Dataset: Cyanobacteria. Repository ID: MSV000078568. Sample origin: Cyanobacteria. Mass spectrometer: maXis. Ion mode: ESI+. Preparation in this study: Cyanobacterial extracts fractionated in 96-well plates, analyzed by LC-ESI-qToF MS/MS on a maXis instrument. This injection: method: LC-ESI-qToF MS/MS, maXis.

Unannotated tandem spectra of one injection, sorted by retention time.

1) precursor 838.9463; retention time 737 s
MZ;norm. int.
151.1289;6
157.0987;7
158.9633;15
159.9625;5
184.8876;5
207.0480;6
226.9514;100
227.9514;6
253.0438;7
270.9744;5
285.1408;6
291.1916;6
293.1728;5
312.2000;5
357.3208;6
362.9267;18
362.9849;6
393.8233;6
430.9106;23
473.2864;5
485.4276;5
493.1165;6
494.5608;9
498.8969;14
566.8893;36
632.4310;6
634.8799;19
634.9531;6
654.7365;6
664.4304;6
702.8693;28
705.8730;5
769.5595;5
770.8575;12
815.0724;7
836.6005;8

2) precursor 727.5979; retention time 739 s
MZ;norm. int.
173.0965;2
226.9489;3
231.1943;2
277.1542;2
306.1582;1
315.2005;2
327.1915;1
362.1897;2
413.2603;1
422.8737;1
430.9274;3
442.3360;1
445.7910;1
490.8706;1
495.4440;2
524.8266;2
527.4339;1
554.3740;2
568.8690;1
650.9903;1
658.5410;1
670.3013;2
678.8905;2
685.2992;2
685.4365;100
686.4410;55
686.6121;1
687.4408;18
689.4460;2
703.4413;2
706.4503;2
724.5380;3
724.5797;2
725.5304;4
725.5850;3
727.5906;2

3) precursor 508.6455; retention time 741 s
MZ;norm. int.
124.0708;30
226.9485;29
240.2645;33
256.2963;46
270.3123;56
283.1727;25
284.2943;38
312.3485;27
319.2151;29
346.0790;35
355.3836;30
371.0710;28
371.1550;100
372.1910;37
417.0800;25
419.1021;29
439.1560;24
440.9568;30
449.0830;32
451.5108;30
463.4140;25
464.5151;42
465.5453;25
474.8084;31
487.4915;28
489.3560;37
492.5197;18
503.5627;21
505.3549;23
505.4235;44
505.4689;26
506.4406;25
506.5677;39

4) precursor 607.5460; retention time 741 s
MZ;norm. int.
133.1060;29
137.1327;26
158.9659;30
200.9585;28
226.9490;72
227.9507;27
236.1463;27
268.2979;41
275.1653;31
283.3158;38
284.3018;48
301.2111;28
305.2402;25
320.3003;27
323.1733;29
325.2126;79
327.2305;89
333.1212;32
333.2032;100
353.2451;73
379.2684;35
429.1909;28
446.8804;28
472.9069;31
484.4167;28
520.5825;40
521.5814;37
523.4547;29
541.4551;34
542.3583;28
565.4508;67
569.5914;26
604.4941;75
604.6089;25
605.4183;51
605.4584;40

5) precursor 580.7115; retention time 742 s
MZ;norm. int.
121.1011;36
156.9897;34
158.9623;80
227.0054;35
231.0192;39
235.1281;35
242.9242;88
243.9476;42
250.8810;34
254.2974;45
268.2699;46
279.2255;40
282.2762;34
282.3105;38
283.3116;39
285.2928;40
299.1938;42
301.1761;36
325.2089;66
326.2191;66
327.2295;100
328.2330;47
329.2359;37
332.2647;37
353.2485;55
354.2429;44
446.8860;52
472.3489;35
492.5530;63
515.7696;40
563.6000;36
577.4735;71
578.1904;35
578.4565;40
578.5931;48
578.6364;52

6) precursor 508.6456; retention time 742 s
MZ;norm. int.
135.0552;32
226.2476;37
226.9485;33
241.1042;37
242.2982;31
254.2807;30
255.7167;31
256.3043;49
265.9740;28
271.1422;31
282.3363;34
284.3365;41
337.1317;28
355.7401;30
371.1650;61
385.2556;32
411.4952;31
421.2393;34
447.2844;30
456.8369;29
465.5092;37
492.5328;32
494.3913;31
505.4189;100
505.5158;32
506.4231;42
506.5653;46
506.6081;37

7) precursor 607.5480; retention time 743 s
MZ;norm. int.
125.0212;33
130.0590;29
166.0931;37
184.1179;28
189.8561;27
225.1804;29
226.9515;50
254.2868;34
270.9803;28
282.3156;46
284.2936;48
295.0370;35
301.2142;30
315.1888;28
318.2383;30
325.2141;67
327.2292;45
329.2406;66
333.2014;100
334.2072;46
336.9255;68
353.2431;39
368.9392;28
379.2723;28
381.1191;32
452.2511;37
485.3927;28
503.4722;43
505.4395;33
507.0628;28
524.4598;41
566.4664;41
593.4943;41
604.3996;43
604.5049;39
605.4983;31

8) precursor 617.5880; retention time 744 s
MZ;norm. int.
95.0884;4
123.1194;4
133.0989;4
134.0970;4
207.0970;4
218.1180;4
226.9523;8
264.2693;7
276.1679;4
278.2915;4
279.1932;15
280.1958;7
292.0468;5
295.9361;4
317.0603;5
351.2465;4
357.1519;4
369.1717;4
430.9140;9
498.9044;6
504.3369;4
504.4843;4
521.2241;5
536.9032;5
556.5029;4
557.4907;19
558.4934;8
576.7980;4
577.2922;6
578.2846;7
582.7773;4
614.3355;5
614.5330;5
615.4954;100
615.5720;7
615.8238;4

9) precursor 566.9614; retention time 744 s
MZ;norm. int.
90.9948;6
119.9519;6
125.1322;8
158.9628;40
159.1157;6
226.9509;100
261.8811;7
263.2482;6
273.1769;6
282.3177;7
283.2660;5
285.2890;6
294.9379;33
297.3411;7
304.9686;6
309.2169;14
312.3761;7
313.2560;7
327.2296;13
328.2353;6
352.8893;7
362.9264;69
363.9319;9
364.9275;14
366.9043;5
371.1624;6
430.9144;49
432.9079;6
466.5344;10
498.9023;7
511.5658;6
522.5573;6
527.0090;5
564.3079;6
564.4537;6
565.4593;15

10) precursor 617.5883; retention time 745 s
MZ;norm. int.
108.0771;3
119.0882;4
121.0999;4
279.1917;13
282.9813;4
297.1009;4
298.0998;4
305.2535;4
307.2191;3
307.2557;3
314.7861;4
315.2289;3
327.2417;4
332.3221;3
333.0734;5
335.0590;3
335.7003;4
346.2449;4
385.2938;3
409.1606;4
412.8476;3
498.9015;4
513.3431;3
522.5646;4
523.2211;4
551.3935;4
557.4857;23
558.4871;6
569.6330;4
578.2855;5
579.2853;5
583.4065;4
614.5045;8
614.5678;5
615.4437;4
615.4935;100

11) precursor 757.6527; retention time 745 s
MZ;norm. int.
150.1375;40
158.9608;64
178.1752;26
195.1685;29
207.1714;26
214.1193;25
226.9493;77
227.9565;28
247.1722;24
279.1907;51
280.1933;38
295.2210;29
301.1755;27
314.2568;26
317.2409;30
337.1310;25
346.9339;26
350.9593;26
359.2079;24
368.2737;30
381.3941;30
420.8884;25
421.2997;29
465.2224;30
469.3343;24
475.3669;27
501.3488;93
502.3522;100
561.3904;29
574.4120;31
686.4341;35
689.6434;25
754.6633;28
754.7493;37
755.4575;67
756.1334;25

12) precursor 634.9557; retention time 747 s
MZ;norm. int.
118.1219;5
158.9629;49
186.0532;5
222.9760;5
226.9512;96
227.9554;5
237.1592;5
294.9418;11
320.3497;5
328.2339;8
329.2473;10
330.2448;7
352.2879;5
353.2462;35
354.2509;11
355.2573;6
362.9276;100
363.9307;7
364.9354;9
379.2586;9
406.2642;5
417.1405;6
430.9146;79
431.9193;6
482.5320;7
498.8996;25
566.8896;11
567.8894;5
570.4911;5
573.4612;6
598.3765;5
615.4938;5
632.4382;7
632.5082;7
632.8524;7
633.4145;15

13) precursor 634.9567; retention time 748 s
MZ;norm. int.
90.9742;6
109.1038;4
158.9633;31
168.1072;5
226.9510;100
226.9996;5
294.9403;9
296.1011;5
301.2247;5
304.2367;5
327.2301;12
329.2429;6
353.2421;6
359.1599;4
360.1410;4
362.9275;80
363.9339;9
363.9839;5
430.9151;94
431.9178;11
432.9154;5
488.8724;4
497.7908;5
498.8969;15
499.9008;4
534.3718;4
535.3951;4
566.8862;9
570.4850;4
589.4216;4
591.2974;4
593.6318;4
631.4280;5
631.4788;13
632.5253;8
633.4286;8

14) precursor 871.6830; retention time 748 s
MZ;norm. int.
125.1325;9
158.9613;14
226.9503;100
248.1813;9
275.1610;9
294.9379;14
318.1213;11
320.8528;8
339.0820;8
362.9249;46
363.9612;9
430.9192;17
433.8080;8
439.8965;9
477.1443;10
489.1056;10
507.1617;10
519.3597;12
532.2474;8
533.2524;33
534.2601;30
535.3704;8
566.8812;26
592.2667;54
592.8951;10
593.2762;95
594.2089;9
594.2769;58
594.3544;9
634.8762;8
636.8193;8
696.8069;10
702.8745;10
770.8649;12
869.6823;12
870.1288;9

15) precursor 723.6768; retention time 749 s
MZ;norm. int.
147.0817;5
176.1206;6
178.1066;5
191.0617;4
205.0808;5
226.9505;13
246.2385;4
250.9506;4
270.9754;6
294.9176;5
295.2116;5
300.2068;5
303.2206;5
344.1387;4
352.9047;5
380.2652;5
381.2756;4
382.2856;4
383.2978;5
388.1983;4
398.2704;5
409.3112;5
464.3744;5
494.5642;4
545.8351;5
641.4422;4
655.5027;6
685.4346;100
686.4395;37
687.4452;7
688.6076;5
689.8649;4
719.4890;5
720.4788;9
720.5117;6
721.4813;8

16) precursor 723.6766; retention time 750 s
MZ;norm. int.
129.9935;10
135.0000;6
148.0826;7
158.9618;9
204.1106;7
212.0725;6
218.9160;6
226.9485;20
235.1267;6
244.1358;6
255.2052;6
261.1646;6
311.1407;6
317.9018;8
327.2755;8
362.9391;9
367.2259;6
380.2852;6
395.2520;6
397.2840;6
400.1765;7
440.3020;6
441.1541;6
446.3172;6
481.3441;7
496.3010;7
505.1346;6
553.0323;7
608.5847;6
613.3898;6
624.5080;7
685.4343;100
686.4408;55
687.4371;12
720.8193;7
721.4617;7

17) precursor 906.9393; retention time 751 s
MZ;norm. int.
158.9843;11
224.1142;6
226.9793;100
227.9837;5
281.2962;6
294.9754;14
336.9754;5
362.9723;43
372.3110;5
413.4061;6
430.9609;33
452.5430;12
485.0387;6
490.9333;7
498.9600;17
499.9684;5
507.2029;6
520.1961;6
547.8859;6
558.9238;6
566.0880;6
566.9564;18
621.5109;5
634.9559;40
635.9553;9
671.6086;6
702.9424;34
770.8572;5
770.9430;26
838.9386;22
872.0586;6
872.9403;8
903.6732;8
903.7800;6
904.6743;8
906.9371;8

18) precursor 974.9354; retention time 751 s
MZ;norm. int.
100.1233;7
129.0199;7
129.0719;8
158.9815;22
226.9787;100
242.9580;7
246.2256;6
294.9738;24
320.1199;7
341.2459;6
362.9712;28
413.3859;7
420.9208;7
430.9704;53
431.9703;7
498.6527;7
498.9684;8
507.2208;8
522.6637;12
523.6696;19
524.6661;6
544.3193;7
559.5262;8
566.9650;20
567.9630;12
596.9203;6
618.3994;6
635.0274;6
702.9600;36
713.6088;6
770.9434;15
772.4492;7
838.9458;24
902.9427;7
906.9542;9
942.4653;6

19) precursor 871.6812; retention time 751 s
MZ;norm. int.
128.8979;11
129.9120;10
146.1027;10
158.9839;25
226.9792;75
227.0371;11
252.0708;10
284.9391;11
294.9769;13
298.1036;9
320.1520;11
359.7105;9
362.9662;32
364.9717;11
367.3363;10
430.9693;13
459.2715;10
466.6738;9
533.3166;17
534.3234;16
536.3382;11
565.3354;10
566.9556;37
591.8071;11
592.3441;30
593.3467;100
594.3510;30
595.3646;11
619.6867;9
629.5485;9
644.9999;9
734.6469;9
770.9410;10
836.9214;11
838.9571;9
871.6846;37
